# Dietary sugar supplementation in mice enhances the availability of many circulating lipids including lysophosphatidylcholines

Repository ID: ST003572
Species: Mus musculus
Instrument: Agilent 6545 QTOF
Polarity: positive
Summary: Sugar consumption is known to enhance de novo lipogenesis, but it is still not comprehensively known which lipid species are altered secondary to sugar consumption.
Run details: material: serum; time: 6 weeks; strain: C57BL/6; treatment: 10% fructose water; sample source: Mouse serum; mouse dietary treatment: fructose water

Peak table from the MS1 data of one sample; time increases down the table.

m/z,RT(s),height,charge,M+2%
151.1,1483,5.6e2,-,-
1048.0,1483,3.9e2,-,-
591.6,1483,3.4e2,-,-
720.7,1484,9.8e2,1,-
565.6,1484,4.0e2,-,-
820.5,1484,3.6e2,-,-
163.1,1485,1.5e3,-,-
936.6,1485,4.3e2,-,-
201.2,1485,1.7e3,-,-
205.2,1485,1.5e3,-,-
151.1,1485,1.0e3,-,-
438.4,1485,3.5e2,-,-
189.2,1486,2.2e3,1,25
233.2,1486,2.2e3,-,-
287.3,1486,2.1e3,-,-
217.2,1486,2.0e3,1,-
179.2,1486,1.2e3,-,-
737.7,1486,1.0e3,-,-
285.3,1486,8.9e2,-,-
651.6,1486,2.2e3,1,-
247.2,1486,2.0e3,1,19
219.2,1486,1.8e3,1,-
193.2,1486,1.8e3,1,-
313.3,1486,1.3e3,1,-
207.2,1486,9.8e2,-,-
177.2,1486,8.8e2,-,-
299.3,1486,7.5e2,-,-
159.1,1486,7.5e2,-,-
288.3,1486,7.3e2,-,-
150.1,1486,6.2e2,-,-
1302.2,1486,5.2e2,1,-
663.5,1486,5.0e2,1,-
992.9,1486,4.6e2,-,-
173.1,1486,4.2e2,-,-
255.2,1486,4.0e2,-,-
273.3,1487,1.7e3,1,-
261.3,1487,1.1e3,-,-
187.1,1487,8.2e2,-,-
301.3,1487,3.5e2,-,-
165.2,1487,1.4e3,-,-
221.2,1487,8.7e2,-,-
235.2,1487,7.4e2,-,-
1293.2,1487,6.8e2,1,-
738.7,1487,6.6e2,-,-
271.2,1487,5.2e2,-,-
239.2,1487,3.8e2,-,-
176.2,1488,9.9e2,-,-
367.3,1488,5.1e2,-,-
234.2,1488,4.2e2,-,-
966.9,1488,4.1e2,1,-
993.9,1488,6.9e2,1,-
1298.2,1491,2.3e3,1,-
445.4,1491,8.4e2,1,-
1227.1,1491,1.0e3,1,-
515.4,1491,8.8e2,-,-
1272.2,1491,8.2e2,1,-
746.7,1491,3.7e2,-,-
1213.0,1492,1.4e3,1,-
948.9,1492,4.3e2,-,-
239.2,1492,4.4e2,-,-
257.3,1494,4.4e2,-,-
860.8,1494,3.8e2,-,-
989.0,1495,2.3e3,1,26
338.3,1495,8.7e2,-,-
1034.0,1495,4.3e2,1,-
700.4,1495,3.5e2,-,-
944.9,1496,1.6e3,1,-
1003.0,1496,9.0e2,1,-
239.2,1496,5.0e2,-,-
923.8,1496,4.9e2,-,-
971.9,1496,4.6e2,-,-
283.3,1496,1.6e3,-,-
977.0,1496,1.0e3,1,-
1015.0,1496,9.1e2,1,-
897.8,1496,4.5e2,1,-
619.6,1496,4.4e2,-,-
970.9,1496,3.5e2,-,-
866.9,1496,6.3e2,-,-
936.9,1496,4.3e2,1,-
372.4,1496,3.6e2,-,-
1241.3,1496,3.5e2,-,-
792.6,1497,4.8e2,-,-
656.5,1498,4.3e2,-,-
1219.0,1498,3.5e2,-,-
701.6,1499,3.7e2,-,-
438.4,1499,3.6e2,-,-
239.2,1501,4.9e2,-,-
1315.9,1501,4.1e2,-,-
397.4,1501,1.8e3,1,-
1315.3,1502,4.0e2,-,-
862.9,1504,8.7e2,1,-
529.4,1504,5.3e2,-,-
1389.4,1504,4.2e2,-,-
788.5,1504,3.7e2,-,-
880.6,1504,3.5e2,-,-
1243.1,1505,1.1e3,1,-
1313.1,1505,6.5e2,1,-
1327.2,1505,4.1e2,1,-
696.7,1506,1.5e3,1,-
946.9,1506,1.9e3,1,26
972.9,1506,6.6e2,-,-
283.3,1507,1.5e3,-,-
836.6,1507,3.5e2,-,-
1031.0,1507,5.2e2,1,-
1043.0,1507,4.2e2,-,-
1328.2,1507,3.5e2,1,-
1017.0,1508,1.4e3,1,-
1196.1,1508,8.1e2,-,-
1005.0,1508,5.5e2,1,-
161.1,1508,4.9e2,-,-
973.9,1508,4.7e2,-,-
670.7,1508,2.0e3,1,-
920.9,1509,1.9e3,1,21
991.0,1509,1.4e3,1,29
1195.1,1509,7.5e2,-,-
765.6,1509,5.7e2,-,-
239.2,1509,5.7e2,-,-
678.5,1509,3.4e2,-,-
529.4,1512,6.3e2,-,-
526.4,1512,3.9e2,-,-
515.4,1512,1.3e3,-,-
440.4,1512,6.0e2,-,-
908.6,1513,3.5e2,-,-
515.4,1514,1.1e3,-,-
672.4,1519,4.3e2,-,-
948.9,1521,4.3e2,-,-
700.4,1521,3.5e2,-,-
1263.2,1522,8.8e2,1,-
952.6,1522,3.5e2,-,-
283.3,1523,1.0e3,-,-
515.4,1525,1.2e3,-,-
283.3,1527,1.2e3,-,-
836.6,1527,3.7e2,-,-
515.4,1528,1.2e3,-,-
864.5,1528,3.7e2,-,-
515.4,1530,1.3e3,-,-
691.6,1531,3.4e2,-,-
671.6,1533,6.1e2,-,-
488.4,1534,3.7e2,-,-
239.2,1535,5.2e2,-,-
980.6,1536,3.5e2,-,-
908.6,1536,3.8e2,-,-
515.4,1537,1.2e3,-,-
1331.2,1537,4.4e2,1,-
761.5,1537,3.9e2,-,-
836.6,1537,4.1e2,-,-
792.6,1540,4.5e2,-,-
283.3,1541,1.3e3,-,-
284.3,1541,6.6e2,-,-
239.2,1547,4.1e2,-,-
239.2,1548,4.3e2,-,-
283.3,1552,1.0e3,-,-
482.4,1553,4.8e2,-,-
515.4,1554,1.5e3,-,-
239.2,1556,5.3e2,-,-
488.4,1556,3.8e2,-,-
672.4,1557,3.6e2,-,-
526.4,1559,3.9e2,-,-
473.4,1561,4.7e2,-,-
515.4,1561,1.6e3,-,-
283.3,1561,1.2e3,-,-
283.3,1566,9.9e2,-,-
980.6,1569,3.7e2,-,-
864.5,1570,3.6e2,-,-
283.3,1571,1.3e3,-,-
482.4,1576,4.1e2,-,-
936.6,1576,3.7e2,-,-
239.2,1576,5.4e2,-,-
283.3,1580,1.1e3,-,-
488.4,1583,3.9e2,-,-
515.4,1584,1.3e3,-,-
239.2,1587,4.0e2,-,-
836.6,1589,4.3e2,-,-
765.6,1590,3.9e2,-,-
473.4,1591,4.1e2,-,-
672.4,1595,3.5e2,-,-
283.3,1602,9.3e2,-,-
283.3,1609,9.3e2,-,-
